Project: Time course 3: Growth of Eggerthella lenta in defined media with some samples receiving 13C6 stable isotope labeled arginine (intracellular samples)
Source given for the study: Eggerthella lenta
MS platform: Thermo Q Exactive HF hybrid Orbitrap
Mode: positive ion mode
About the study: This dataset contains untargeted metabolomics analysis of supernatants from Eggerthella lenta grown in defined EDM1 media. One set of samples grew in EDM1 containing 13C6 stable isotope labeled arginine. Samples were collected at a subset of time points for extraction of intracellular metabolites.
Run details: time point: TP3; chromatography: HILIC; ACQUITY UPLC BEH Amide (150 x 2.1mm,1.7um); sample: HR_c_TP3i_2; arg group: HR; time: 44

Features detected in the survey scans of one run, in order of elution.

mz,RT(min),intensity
141.9712,4.10,4.2e4
99.0138,4.11,5.2e4
176.1438,4.11,4.7e4
141.9523,4.12,1.6e5
74.0940,4.12,1.4e5
183.9849,4.12,8.8e4
84.0445,4.13,4.6e4
97.9733,4.13,4.5e4
214.1090,4.14,4.2e5
214.0672,4.14,2.6e5
182.9758,4.14,1.5e5
196.1868,4.14,9.1e4
260.2588,4.14,7.7e4
141.9692,4.14,7.6e4
74.1081,4.14,6.7e4
140.9667,4.14,4.4e4
214.9718,4.15,1.6e5
196.1176,4.15,6.3e4
214.1226,4.15,6.0e4
218.0911,4.15,4.7e4
214.0347,4.17,2.9e5
114.1279,4.17,1.9e5
239.1757,4.20,6.3e5
161.9734,4.20,3.9e4
77.0389,4.21,5.4e5
192.1019,4.21,2.2e5
257.9328,4.21,8.0e4
143.0897,4.21,6.9e4
214.9100,4.21,4.9e4
160.1333,4.21,4.9e4
398.7552,4.21,4.8e4
256.1763,4.21,4.6e4
100.0775,4.21,4.5e4
182.9421,4.21,4.0e4
165.1138,4.21,3.9e4
175.8794,4.22,1.8e5
99.9691,4.22,5.1e4
69.0449,4.23,5.9e5
362.8364,4.23,1.9e5
177.8771,4.23,1.8e5
196.1560,4.23,9.7e4
339.8208,4.23,4.6e4
364.8344,4.24,1.6e5
259.9305,4.24,8.4e4
321.8100,4.24,8.2e4
245.1142,4.24,4.9e4
438.3792,4.24,4.8e4
154.1228,4.24,4.3e4
198.1953,4.25,8.5e4
323.8080,4.25,7.6e4
125.0905,4.25,5.8e4
343.2120,4.25,4.7e4
141.9999,4.25,4.4e4
214.0301,4.26,3.0e5
214.1508,4.26,1.9e5
196.1782,4.26,1.9e5
182.9395,4.26,6.6e4
141.9522,4.26,2.1e5
182.9766,4.26,1.7e5
176.1285,4.26,9.9e4
217.0980,4.26,5.3e4
130.0864,4.28,3.6e5
87.0041,4.28,6.9e4
140.9667,4.28,5.5e4
221.9939,4.28,4.0e4
214.1227,4.29,9.1e4
60.0576,4.29,5.5e4
229.1922,4.29,4.0e4
196.1615,4.31,2.4e5
304.9022,4.31,4.2e4
60.0446,4.31,5.4e5
92.0370,4.31,4.9e5
182.9760,4.31,2.1e5
115.1231,4.31,1.9e5
159.1211,4.31,1.8e5
333.2010,4.31,1.3e5
196.2204,4.31,7.9e4
144.9889,4.31,6.5e4
290.1963,4.31,5.9e4
170.0813,4.31,4.1e4
198.1957,4.32,8.4e4
140.9668,4.32,7.1e4
144.9570,4.32,7.0e4
333.2115,4.32,5.7e4
152.0707,4.32,5.5e4
334.2152,4.32,5.4e4
210.1850,4.32,4.6e4
196.1902,4.32,4.4e4
196.1442,4.32,3.9e4
385.1245,4.33,1.5e5
237.2324,4.33,9.8e4
197.1678,4.33,9.0e4
115.9642,4.33,8.9e4
214.0597,4.33,8.1e4
214.1192,4.34,1.3e5
214.0621,4.34,1.1e5
182.9978,4.34,8.3e4
197.1687,4.34,7.7e4
184.0641,4.34,5.8e4
214.1295,4.34,5.0e4
133.9601,4.34,4.5e4
217.0978,4.35,5.2e4
178.0353,4.35,4.1e4
215.1045,4.36,9.8e4
182.9399,4.36,6.6e4
104.1071,4.37,8.6e4
60.0576,4.37,8.5e4
230.2477,4.37,7.4e4
139.0755,4.37,6.2e4
141.9912,4.37,5.9e4
241.2281,4.37,5.5e4
183.0327,4.37,5.2e4
227.1754,4.37,4.8e4
159.1494,4.38,4.3e4
344.2281,4.38,4.2e4
197.9800,4.38,4.2e4
196.1513,4.39,6.9e4
214.0545,4.39,6.6e4
214.2053,4.39,5.0e4
213.9681,4.39,4.5e4
214.1503,4.40,1.8e5
400.8220,4.40,4.2e4
200.0744,4.40,4.0e4
100.9321,4.41,3.1e5
441.7886,4.41,1.8e5
214.9773,4.41,9.6e4
183.0302,4.41,8.0e4
219.0482,4.41,5.8e4
213.9753,4.41,5.5e4
214.0300,4.43,2.5e5
165.1025,4.43,1.3e5
141.9893,4.43,8.6e4
141.9266,4.43,7.9e4
110.5219,4.43,3.9e4
214.1450,4.44,2.3e5
144.9626,4.44,4.3e4
94.0653,4.45,2.2e5
169.9774,4.45,8.3e4
111.9845,4.45,7.6e4
182.9691,4.45,7.3e4
99.0138,4.45,5.7e4
93.0403,4.45,4.3e4
86.0965,4.46,6.1e5
214.1157,4.46,1.3e5
74.1083,4.47,8.0e4
198.1956,4.49,9.1e4
304.2122,4.49,7.6e4
99.0137,4.49,5.8e4
190.1230,4.49,5.7e4
196.1176,4.49,5.1e4
363.7898,4.49,4.5e4
196.1804,4.49,2.0e5
214.0637,4.49,1.2e5
307.9001,4.49,1.1e5
181.1336,4.49,7.5e4
86.0965,4.50,6.8e5
136.0620,4.50,3.5e5
226.0903,4.50,2.3e5
303.9043,4.50,1.1e5
111.0554,4.50,9.3e4
120.0557,4.50,4.5e4
254.2235,4.50,4.2e4
183.9847,4.52,1.7e5
184.9895,4.52,1.0e5
371.3159,4.52,4.8e4
158.0243,4.53,9.4e4
290.2691,4.53,6.0e4
234.1153,4.53,5.7e4
434.8221,4.53,5.6e4
127.0868,4.54,9.3e4
196.1836,4.54,9.2e4
181.1701,4.54,6.8e4
276.1809,4.54,6.5e4
183.0322,4.54,6.4e4
277.8603,4.54,5.2e4
169.1702,4.54,4.8e4
318.9082,4.54,4.1e4
125.0711,4.54,3.0e5
140.9666,4.54,7.7e4
139.9958,4.54,6.9e4
364.7978,4.56,1.3e5
141.9904,4.56,9.9e4
217.0981,4.56,6.3e4
220.1702,4.56,5.7e4
258.8860,4.56,4.8e4
168.9198,4.56,4.7e4
314.0145,4.56,4.4e4
246.8623,4.57,5.3e5
329.9186,4.57,2.3e5
182.9764,4.57,2.2e5
115.9794,4.57,6.3e4
248.8630,4.57,5.5e4
146.0966,4.57,4.1e4
110.0602,4.57,4.0e4
60.0576,4.57,7.2e4
309.8953,4.57,4.9e4
103.0543,4.57,4.8e4
186.9566,4.57,3.9e4
182.9949,4.58,2.5e5
196.1795,4.58,2.0e5
141.9280,4.58,9.4e4
197.1687,4.58,8.4e4
196.1196,4.58,8.2e4
182.9401,4.58,7.7e4
148.0983,4.58,4.7e4
114.9353,4.58,4.6e4
158.9725,4.59,1.5e5
198.1742,4.59,7.1e4
404.8163,4.59,6.2e4
177.9801,4.59,5.2e4
109.0762,4.59,4.0e4
214.1191,4.60,1.1e5
435.8201,4.60,6.9e4
233.1219,4.60,6.3e4
154.0864,4.60,5.1e4
215.0353,4.60,3.9e4
192.1598,4.61,3.1e5
113.0710,4.61,8.2e4
141.9698,4.61,8.2e4
183.0011,4.61,7.0e4
99.0136,4.61,6.5e4
99.9481,4.61,5.0e4
130.1592,4.62,4.2e5
214.0705,4.62,2.5e5
214.1124,4.62,2.1e5
196.1798,4.62,1.9e5
158.9490,4.62,1.4e5
60.0574,4.62,7.0e4
159.1494,4.62,5.9e4
328.8927,4.62,4.5e4
273.2536,4.62,4.0e4
123.0999,4.63,1.4e5
306.9022,4.63,8.0e4
214.0414,4.63,6.8e4
196.1835,4.63,6.5e4
182.9688,4.63,6.1e4
241.2281,4.63,5.2e4
71.9711,4.63,4.6e4
460.2696,4.63,4.2e4
139.9989,4.65,1.2e5
141.9916,4.65,6.0e4
141.9640,4.66,2.6e5
182.9935,4.66,2.2e5
140.9668,4.66,8.4e4
433.8196,4.67,2.9e5
141.9891,4.67,9.0e4
97.0761,4.67,8.3e4
244.8670,4.67,7.9e4
196.2192,4.67,7.1e4
60.0575,4.67,7.0e4
99.0135,4.67,6.5e4
136.0217,4.67,6.1e4
99.9691,4.67,4.1e4
343.2120,4.67,3.9e4
327.9187,4.68,1.3e5
214.0603,4.68,1.1e5
366.7982,4.68,7.5e4
200.0743,4.68,4.6e4
214.1089,4.68,3.2e5
274.2743,4.68,2.4e5
196.1874,4.68,6.6e4
262.1650,4.68,6.0e4
154.1229,4.68,3.9e4
289.8892,4.69,4.3e5
288.8917,4.69,3.5e5
326.9205,4.69,2.5e5
264.8733,4.69,2.5e5
214.0671,4.69,2.3e5
96.9720,4.69,2.3e5
291.8846,4.69,1.6e5
114.9671,4.69,9.7e4
432.8229,4.69,7.2e4
431.8242,4.69,7.0e4
276.8972,4.69,6.6e4
505.7496,4.69,5.8e4
322.2857,4.69,5.2e4
316.7973,4.69,5.0e4
156.1385,4.69,4.8e4
254.2232,4.69,4.5e4
127.9677,4.69,3.9e4
141.9532,4.70,2.7e5
182.9769,4.70,2.4e5
182.1906,4.70,2.0e5
137.0002,4.70,1.9e5
181.9932,4.70,1.2e5
214.1193,4.70,1.0e5
214.0564,4.70,8.5e4
71.9722,4.70,4.3e4
201.9763,4.70,4.2e4
144.1021,4.71,4.8e5
197.1675,4.71,8.1e4
313.9291,4.71,5.9e4
193.1698,4.71,5.0e4
161.9735,4.71,4.8e4
115.0948,4.71,4.1e4
392.7927,4.72,1.5e5
182.9702,4.72,8.3e4
140.9667,4.72,6.4e4
407.8235,4.72,5.6e4
362.2542,4.72,5.1e4
168.9198,4.72,4.7e4
77.0390,4.73,6.2e5
157.1701,4.73,1.1e5
99.0138,4.73,1.1e5
196.1519,4.73,7.9e4
141.9727,4.73,5.8e4
234.1152,4.73,5.2e4
183.0328,4.73,5.0e4
318.7925,4.74,2.0e5
246.2429,4.74,1.1e5
118.9429,4.74,8.0e4
197.0013,4.74,8.0e4
214.1267,4.74,7.5e4
209.9459,4.74,6.1e4
196.2218,4.74,5.5e4
145.1054,4.74,5.1e4
119.1199,4.74,4.7e4
336.8030,4.74,4.3e4
198.1953,4.75,6.8e4
117.0851,4.77,3.0e5
196.1797,4.77,2.1e5
215.1054,4.77,1.2e5
214.9774,4.77,8.8e4
304.9024,4.77,6.4e4
165.1138,4.77,6.2e4
419.7750,4.77,5.8e4
97.9728,4.77,5.7e4
140.9664,4.77,5.1e4
115.0634,4.77,4.3e4
214.0320,4.78,3.1e5
536.7276,4.78,4.9e4
314.0146,4.78,4.4e4
214.1123,4.79,2.4e5
214.2118,4.79,4.5e4
332.9117,4.80,1.0e5
309.8953,4.80,4.2e4
100.9321,4.81,3.4e5
137.0460,4.81,3.1e5
96.9610,4.81,1.7e5
116.1435,4.81,1.3e5
141.9889,4.81,9.0e4
155.1181,4.81,7.9e4
357.8238,4.81,6.5e4
214.0706,4.81,3.9e5
286.8920,4.81,3.2e5
359.8189,4.81,2.7e5
141.9525,4.81,2.6e5
128.9509,4.81,2.5e5
182.9760,4.81,2.2e5
141.9672,4.81,1.3e5
306.2275,4.81,9.4e4
464.7230,4.81,9.0e4
196.2202,4.81,7.3e4
583.3776,4.81,5.6e4
241.2282,4.81,5.4e4
167.0932,4.81,4.7e4
302.9161,4.81,4.7e4
154.9669,4.81,4.4e4
195.9936,4.81,4.2e4
198.2372,4.81,4.2e4
154.1227,4.81,4.1e4
114.9352,4.81,3.9e4
141.9535,4.82,2.5e5
206.1395,4.82,1.0e5
389.2543,4.82,5.5e4
159.0267,4.82,5.4e4
60.0810,4.82,4.9e4
272.9028,4.82,4.4e4
165.1251,4.83,3.9e5
160.1083,4.83,7.7e4
217.0979,4.83,6.4e4
214.0637,4.84,1.2e5
99.0137,4.84,1.1e5
141.9899,4.84,8.6e4
143.1544,4.84,4.3e4
268.1043,4.85,4.4e5
218.2119,4.85,1.9e5
196.1560,4.85,8.4e4
183.0011,4.85,7.7e4
197.1688,4.85,5.7e4
220.1703,4.85,4.5e4
214.0453,4.85,4.1e4
60.0575,4.86,1.0e5
99.9690,4.86,5.2e4
361.1399,4.86,4.3e4
198.1769,4.87,2.7e5
538.7233,4.87,1.4e5
200.0744,4.87,5.7e4
97.9652,4.87,4.8e4
232.1135,4.87,4.0e4
371.3273,4.88,7.0e4
60.0576,4.89,1.0e5
348.2384,4.89,9.0e4
214.1189,4.89,7.5e4
74.0850,4.89,6.6e4
214.1159,4.90,1.7e5
214.0599,4.90,1.1e5
317.2803,4.90,5.0e4
285.8938,4.91,5.5e5
125.1075,4.91,5.1e5
